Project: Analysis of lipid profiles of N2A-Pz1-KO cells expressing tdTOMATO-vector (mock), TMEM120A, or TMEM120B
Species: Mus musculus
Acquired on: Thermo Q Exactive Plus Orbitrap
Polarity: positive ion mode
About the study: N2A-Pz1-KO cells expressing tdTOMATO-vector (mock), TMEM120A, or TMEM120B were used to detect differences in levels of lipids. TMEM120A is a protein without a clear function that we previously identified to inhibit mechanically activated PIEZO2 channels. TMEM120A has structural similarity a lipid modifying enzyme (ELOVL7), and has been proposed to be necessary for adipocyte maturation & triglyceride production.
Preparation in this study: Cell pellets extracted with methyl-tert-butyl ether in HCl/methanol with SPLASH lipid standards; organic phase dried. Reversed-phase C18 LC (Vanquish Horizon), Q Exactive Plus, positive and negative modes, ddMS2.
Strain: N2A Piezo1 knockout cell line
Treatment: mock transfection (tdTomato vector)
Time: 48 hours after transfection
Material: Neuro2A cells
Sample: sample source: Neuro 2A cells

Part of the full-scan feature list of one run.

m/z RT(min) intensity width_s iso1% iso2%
1065.7023 12.74 2.8e5 9 54 -
364.3203 12.74 2.7e5 9 28 -
888.5937 12.74 2.1e5 9 48 -
729.5247 12.74 1.9e5 20 - -
746.5310 12.74 1.2e5 17 - -
533.3552 12.74 1.1e5 9 62 -
612.5420 12.74 1.0e5 16 - -
783.5479 12.74 1.0e5 25 - -
1088.6870 12.74 8.2e4 8 - -
723.5158 12.74 8.0e4 10 - -
818.5888 12.75 3.8e5 13 57 -
708.5521 12.75 2.6e5 11 - -
635.4828 12.75 2.4e5 14 - -
916.5890 12.75 1.5e5 8 42 -
691.5087 12.75 1.2e5 12 - -
823.2954 12.75 1.0e5 16 - -
532.4715 12.75 8.6e4 10 - -
341.3599 12.76 3.6e5 11 - -
520.3989 12.76 1.2e5 12 - -
806.5887 12.76 1.2e5 15 - -
774.5258 12.76 1.2e5 16 - -
653.9983 12.76 9.0e4 51 - -
1135.7075 12.76 8.9e4 10 - -
625.5947 12.76 7.2e4 5 - -
390.3932 12.77 3.8e5 11 - -
728.5214 12.77 3.7e5 23 - -
752.5683 12.77 1.5e5 9 - -
1087.6843 12.77 1.3e5 9 - -
606.5430 12.77 1.2e5 16 - -
365.3042 12.77 9.7e4 10 - -
568.3561 12.77 8.8e4 9 - -
508.5080 12.77 7.4e4 10 - -
690.5057 12.78 2.8e5 16 - -
611.5383 12.78 2.1e5 13 - -
686.5530 12.78 1.6e5 16 - -
362.3383 12.78 1.1e5 9 - -
311.3300 12.78 1.0e5 18 - -
894.5530 12.78 9.3e4 8 - -
509.4920 12.78 8.4e4 10 - -
711.5396 12.79 1.6e5 7 - -
850.6518 12.79 1.3e5 8 - -
738.6456 12.79 1.2e5 10 - -
501.3889 12.79 9.7e4 12 - -
956.6051 12.79 9.6e4 15 - -
786.5607 12.79 7.8e4 7 - -
901.5183 12.79 7.1e4 6 - -
866.5715 12.80 2.3e5 12 - -
709.5558 12.80 1.2e5 12 - -
385.4144 12.80 1.1e5 9 - -
662.6071 12.80 1.0e5 17 - -
871.6285 12.80 8.2e4 7 - -
685.5496 12.81 4.1e5 14 - -
802.5555 12.81 2.5e5 32 - -
677.5591 12.81 1.4e5 11 - -
391.3966 12.81 9.9e4 13 - -
374.3701 12.81 9.6e4 10 - -
638.4323 12.81 1.6e5 10 - -
765.5345 12.81 1.6e5 12 - -
933.5449 12.81 1.3e5 9 - -
829.5815 12.81 1.2e5 11 69 -
824.5437 12.81 9.1e4 18 72 -
324.2162 12.81 8.5e4 44 - -
897.5838 12.81 8.3e4 12 - -
865.5690 12.82 6.5e5 15 - -
750.5360 12.82 4.6e5 11 - -
785.5118 12.82 4.0e5 13 - -
883.5983 12.82 3.5e5 13 - -
805.6416 12.82 1.4e5 8 - -
837.6387 12.82 7.8e4 7 - -
909.6231 12.82 7.6e4 8 - -
764.5784 12.83 6.5e5 11 50 -
910.5989 12.83 5.7e5 17 52 -
801.5496 12.83 4.7e5 12 - -
794.5524 12.83 4.5e5 18 - -
651.5334 12.83 2.6e5 11 56 -
551.3275 12.83 1.7e5 11 50 -
1024.6755 12.83 8.6e4 6 - -
653.4510 12.83 7.8e4 9 - -
868.5892 12.84 4.9e5 20 44 -
769.5663 12.84 1.3e5 12 - -
800.5906 12.84 8.7e4 8 - -
509.4750 12.84 7.8e4 5 - -
778.5942 12.84 7.5e4 15 - -
792.6289 12.84 7.4e4 11 - -
907.5985 12.85 7.0e5 6 19 -
492.4401 12.85 5.6e5 9 35 -
469.3643 12.85 2.3e5 10 39 -
836.6359 12.85 1.3e5 13 - -
308.2787 12.85 9.0e4 22 - -
520.4715 12.85 8.3e4 10 - -
639.4355 12.85 8.1e4 7 - -
409.2365 12.85 8.0e4 54 - -
326.2529 12.85 7.6e4 26 - -
605.5401 12.86 6.1e5 15 - -
776.2949 12.86 2.2e5 17 41 -
681.6205 12.86 1.5e5 13 - -
764.5056 12.86 9.0e4 23 - -
610.5183 12.86 7.2e4 6 - -
366.3722 12.87 5.9e5 12 27 -
795.5560 12.87 2.3e5 15 - -
704.2374 12.87 1.7e5 10 - -
791.6250 12.87 1.4e5 12 - -
931.5260 12.87 1.4e5 12 49 -
719.5678 12.87 1.1e5 7 - -
974.6667 12.87 8.7e4 6 - -
536.6120 12.87 8.4e4 8 - -
652.4473 12.87 1.6e5 9 - -
714.5036 12.87 1.4e5 10 - -
708.5329 12.87 1.2e5 9 - -
988.6826 12.87 1.1e5 11 - -
402.3570 12.87 7.2e4 15 - -
680.6172 12.88 2.9e5 14 - -
432.4038 12.88 1.6e5 10 - -
534.4871 12.88 1.5e5 9 - -
415.3773 12.88 1.1e5 10 - -
925.5178 12.88 8.2e4 8 - -
870.5957 12.88 7.3e4 21 - -
508.4716 12.89 1.9e5 10 - -
588.4823 12.89 1.9e5 9 32 -
717.9241 12.89 1.6e5 10 - -
698.5551 12.89 1.4e5 16 44 -
622.4796 12.89 1.3e5 10 - -
663.4776 12.89 9.2e4 11 - -
933.6225 12.89 8.6e4 10 - -
721.2639 12.89 7.6e4 7 - -
431.3784 12.90 2.7e5 10 - -
875.5630 12.90 1.6e5 9 - -
735.5713 12.90 1.3e5 13 - -
776.5183 12.90 9.1e4 2 - -
751.5474 12.90 8.5e4 8 - -
616.5370 12.90 7.7e4 9 - -
712.6241 12.90 7.7e4 8 - -
438.3933 12.90 7.2e4 6 - -
444.4038 12.91 5.8e5 12 - -
832.5686 12.91 5.4e5 15 46 -
528.4978 12.91 2.3e5 11 40 -
893.5923 12.91 2.1e5 16 - -
912.6054 12.91 1.2e5 17 - -
413.3616 12.91 1.0e5 20 - -
385.3456 12.91 7.7e4 5 - -
839.5499 12.92 2.7e5 6 - -
817.6413 12.92 8.9e4 13 - -
736.5841 12.93 2.4e5 10 - -
615.5335 12.93 1.8e5 12 - -
563.5387 12.93 1.5e5 13 - -
544.4717 12.93 9.5e4 9 - -
411.4300 12.93 8.1e4 10 - -
653.5491 12.93 4.3e5 11 52 -
666.5665 12.93 2.2e5 9 - -
662.4742 12.93 1.9e5 13 - -
412.4139 12.93 1.4e5 12 - -
462.1456 12.93 1.2e5 12 - -
752.5795 12.93 1.1e5 9 - -
548.5027 12.93 8.3e4 11 - -
605.3941 12.94 6.0e5 7 - -
777.5627 12.94 4.9e5 12 59 -
514.4821 12.94 3.9e5 10 38 -
913.5794 12.94 3.7e5 10 - -
823.5676 12.94 3.1e5 15 56 -
935.5608 12.94 2.2e5 10 - -
799.5451 12.94 2.0e5 10 61 -
445.4072 12.94 1.8e5 12 - -
918.6851 12.94 1.7e5 6 63 -
1154.7481 12.94 1.5e5 9 - -
814.5214 12.94 1.1e5 15 - -
441.3930 12.94 1.1e5 8 - -
760.5549 12.94 1.1e5 9 - -
340.3202 12.94 8.9e4 12 - -
496.4715 12.94 8.3e4 5 - -
614.5706 12.94 7.7e4 7 - -
486.4507 12.94 7.6e4 11 - -
354.2841 12.94 7.6e4 5 - -
862.6232 12.95 4.1e5 9 - -
341.3042 12.95 3.0e5 15 - -
734.5677 12.95 2.7e5 12 - -
616.3849 12.95 1.8e5 7 71 -
666.5323 12.95 1.7e5 8 - -
718.4258 12.95 1.2e5 10 - -
564.5422 12.95 7.3e4 5 - -
430.4610 12.95 7.1e4 6 - -
427.3773 12.96 6.0e5 11 - -
790.5937 12.96 3.4e5 12 52 -
753.5220 12.96 2.8e5 12 - -
392.3877 12.96 1.7e5 9 - -
820.5678 12.96 1.6e5 19 65 -
805.6051 12.96 1.1e5 13 - -
776.5181 12.96 1.0e5 3 - -
847.5673 12.96 9.9e4 5 - -
650.4377 12.96 8.0e4 7 - -
648.5400 12.96 7.8e4 5 - -
400.3777 12.96 7.8e4 4 - -
775.2830 12.96 7.3e4 7 - -
449.3594 12.96 7.2e4 9 - -
605.8958 12.97 3.6e5 9 44 -
811.5772 12.97 3.4e5 15 26 -
715.5733 12.97 2.7e5 9 45 -
936.5633 12.97 1.0e5 12 - -
727.5727 12.97 8.0e4 6 - -
444.4403 12.97 7.7e4 10 - -
830.5506 12.98 6.1e5 17 - -
719.9411 12.98 5.2e5 9 91 -
850.5578 12.98 3.1e5 12 65 -
863.6260 12.98 2.5e5 9 - -
709.5362 12.98 2.5e5 9 48 -
736.4898 12.98 1.7e5 6 36 -
591.5335 12.98 1.7e5 16 46 -
737.5868 12.98 1.4e5 6 - -
473.4385 12.98 1.0e5 14 - -
1138.7535 12.98 9.9e4 10 - -
741.5234 12.98 9.7e4 10 - -
741.5424 12.98 8.1e4 6 - -
779.5686 12.98 8.0e4 5 - -
919.6079 12.98 7.5e4 7 - -
364.2321 12.98 7.5e4 4 - -
915.5845 12.98 7.5e4 6 - -
858.5236 12.99 5.9e5 13 - -
752.5186 12.99 5.9e5 14 - -
666.5058 12.99 4.7e5 13 41 -
803.5781 12.99 3.1e5 12 42 -
821.6079 12.99 3.1e5 13 - -
670.4666 12.99 2.1e5 8 - -
428.3806 12.99 1.7e5 10 - -
531.4069 12.99 1.4e5 9 - -
614.4977 12.99 1.0e5 13 - -
573.6070 12.99 9.6e4 12 - -
884.6040 12.99 9.5e4 4 - -
479.4926 12.99 8.4e4 7 - -
432.8845 12.99 7.8e4 7 - -
538.5184 13.00 4.5e5 10 41 -
759.5511 13.00 2.4e5 10 - -
367.3199 13.00 2.1e5 11 - -
1155.7516 13.00 1.3e5 10 - -
398.3409 13.00 1.2e5 19 - -
611.5596 13.00 8.5e4 13 - -
500.4664 13.00 8.3e4 15 - -
395.3875 13.00 8.2e4 18 - -
896.6170 13.00 7.4e4 3 - -
776.5413 13.00 6.6e5 13 - -
688.4901 13.00 4.7e5 13 - -
712.4893 13.00 2.6e5 11 54 -
780.5723 13.00 2.5e5 16 - -
720.9441 13.00 2.0e5 9 49 -
918.6045 13.00 1.5e5 16 - -
613.5671 13.00 1.3e5 8 - -
772.5466 13.00 1.0e5 18 - -
826.5582 13.01 2.3e5 12 - -
778.5943 13.01 1.5e5 12 - -
1139.7568 13.01 9.8e4 5 - -
577.4983 13.01 9.0e4 7 - -
526.4822 13.01 8.5e4 12 - -
470.3312 13.02 1.5e5 8 - -
857.5705 13.02 1.5e5 26 - -
825.5598 13.02 1.1e5 11 - -
402.3722 13.02 1.0e5 26 - -
667.5703 13.02 9.2e4 9 - -
425.3615 13.03 4.7e5 15 - -
552.6343 13.03 1.8e5 13 - -
857.5920 13.03 1.3e5 10 - -
770.5290 13.03 9.7e4 13 - -
732.9490 13.04 3.4e5 9 79 -
777.5453 13.04 3.4e5 13 - -
827.5613 13.04 1.5e5 11 - -
802.5343 13.04 1.5e5 11 - -
307.1895 13.04 1.3e5 6 - -
626.5494 13.04 7.8e4 6 - -
469.3278 13.05 4.7e5 8 - -
860.5396 13.05 4.6e5 12 64 -
664.6223 13.05 4.4e5 12 48 -
689.4937 13.05 1.7e5 13 - -
697.4774 13.05 1.4e5 8 - -
383.3510 13.05 1.2e5 11 - -
618.4018 13.05 1.2e5 7 - -
440.4089 13.05 9.3e4 16 - -
409.4031 13.05 8.8e4 10 - -
608.6078 13.05 7.8e4 6 - -
868.6251 13.06 2.8e5 20 - -
856.5883 13.06 2.5e5 11 - -
367.3350 13.06 1.5e5 10 35 -
426.3649 13.06 1.2e5 18 - -
781.5753 13.06 1.0e5 15 - -
326.2529 13.06 9.6e4 10 - -
426.4295 13.06 7.7e4 14 - -
749.5502 13.06 5.2e5 15 20 -
856.5666 13.06 2.5e5 21 - -
810.6188 13.06 2.1e5 10 45 -
850.5863 13.06 2.0e5 15 33 -
822.6109 13.06 8.7e4 7 - -
779.5972 13.06 8.2e4 9 - -
831.5537 13.07 3.4e5 15 - -
740.5190 13.07 1.9e5 12 - -
733.9515 13.07 1.9e5 3 - -
726.0564 13.07 1.1e5 5 - -
618.9038 13.07 1.0e5 7 - -
763.6019 13.07 7.5e4 7 - -
704.1680 13.07 7.3e4 9 - -
675.4944 13.08 2.2e5 11 - -
877.5785 13.08 2.2e5 11 - -
512.4664 13.08 1.8e5 10 - -
381.3717 13.08 1.8e5 9 - -
716.5460 13.08 1.8e5 4 - -
692.5486 13.08 1.4e5 8 - -
897.5836 13.08 1.2e5 7 - -
761.5868 13.08 8.3e4 11 - -
849.5830 13.09 3.6e5 13 - -
895.6080 13.09 3.0e5 12 - -
470.4195 13.09 1.2e5 11 - -
631.4097 13.09 1.1e5 10 - -
354.3721 13.09 9.4e4 9 - -
382.3751 13.09 9.0e4 6 - -
590.5577 13.09 8.3e4 9 - -
735.5515 13.09 7.4e4 4 - -
758.5582 13.10 6.3e5 12 - -
613.5544 13.10 3.6e5 9 50 -
776.5786 13.10 2.3e5 12 65 -
869.6283 13.10 1.8e5 18 - -
895.5652 13.10 1.6e5 8 46 -
713.9404 13.10 1.3e5 9 94 -
782.5573 13.11 4.7e5 11 - -
909.6135 13.11 2.8e5 5 - -
737.6021 13.11 2.7e5 9 44 -
890.6093 13.11 2.6e5 7 53 -
785.5672 13.11 1.3e5 11 - -
721.5448 13.11 8.8e4 11 - -
461.3608 13.11 8.4e4 7 - -
444.4402 13.11 7.7e4 6 - -
716.0455 13.12 2.5e5 5 58 -
618.5529 13.12 1.6e5 6 - -
793.6410 13.13 3.8e5 8 47 23
579.5337 13.13 3.2e5 12 51 -
682.6336 13.13 2.7e5 10 58 -
572.5029 13.13 9.1e4 9 - -
707.1361 13.13 8.5e4 7 - -
899.5601 13.13 8.1e4 13 - -
867.5844 13.13 5.1e5 12 - -
894.6048 13.13 5.0e5 17 - -
717.5268 13.13 3.8e5 6 79 -
764.5901 13.13 2.6e5 7 - -
831.5714 13.13 2.3e5 7 - -
762.5058 13.13 2.3e5 10 57 -
706.7446 13.13 7.8e4 4 - -
384.2065 13.13 7.1e4 5 - -
816.6092 13.14 1.5e5 11 - -
727.0368 13.14 1.5e5 5 - -
769.5760 13.14 1.2e5 11 - -
744.4922 13.14 1.1e5 7 - -
516.4250 13.14 9.9e4 13 - -
617.5491 13.15 3.0e5 12 - -
830.5676 13.15 2.4e5 11 - -
789.5788 13.15 1.9e5 5 - -
589.5544 13.15 1.5e5 12 - -
899.5984 13.15 1.4e5 4 - -
383.3298 13.15 1.2e5 6 - -
336.3251 13.15 7.2e4 5 - -
822.5624 13.16 2.2e5 12 - -
765.5932 13.16 1.6e5 7 - -
803.5605 13.16 1.1e5 17 - -
804.2310 13.16 1.0e5 7 - -
767.5406 13.16 7.5e4 6 - -
932.6206 13.17 6.4e5 15 64 -
607.5558 13.17 5.4e5 13 - -
678.5416 13.17 3.6e5 15 - -
807.6567 13.17 3.5e5 10 50 -
760.6271 13.17 2.9e5 8 - -
915.5941 13.17 2.2e5 10 62 -
357.3355 13.17 1.4e5 7 - -
652.6226 13.17 1.2e5 8 - -
594.5234 13.17 1.1e5 24 57 -
937.5755 13.17 9.2e4 11 - -
479.3913 13.17 8.4e4 4 - -
478.3673 13.17 8.2e4 10 - -
846.6197 13.17 7.4e4 7 - -
737.6385 13.18 4.4e5 9 - -
788.5752 13.18 3.7e5 9 - -
767.5244 13.18 1.5e5 9 - -
852.5708 13.18 1.3e5 23 67 -
793.5403 13.18 1.3e5 25 - -
416.3725 13.18 1.2e5 6 - -
370.3671 13.18 8.7e4 4 - -
836.6358 13.18 8.7e4 7 - -
774.5623 13.19 4.5e5 15 39 -
416.3877 13.19 4.2e5 10 39 -
778.5654 13.19 2.6e5 10 - -
800.5469 13.19 1.4e5 10 - -
310.3097 13.19 9.2e4 4 - -
818.5690 13.19 8.7e4 4 - -
764.5575 13.19 7.2e4 5 - -
655.5648 13.19 3.3e5 12 50 -
740.5563 13.19 1.8e5 11 - -
682.5599 13.19 1.3e5 11 - -
761.6299 13.20 1.6e5 12 - -
638.5010 13.20 1.1e5 12 - -
761.5868 13.20 1.1e5 3 - -
428.3806 13.20 7.2e4 2 - -
737.5860 13.21 1.8e5 9 - -
679.5454 13.21 1.5e5 16 - -
725.5107 13.21 1.4e5 9 - -
788.6143 13.21 1.0e5 9 - -
817.6130 13.21 8.9e4 3 - -
900.6021 13.21 8.3e4 8 - -
314.3045 13.22 2.0e5 5 - -
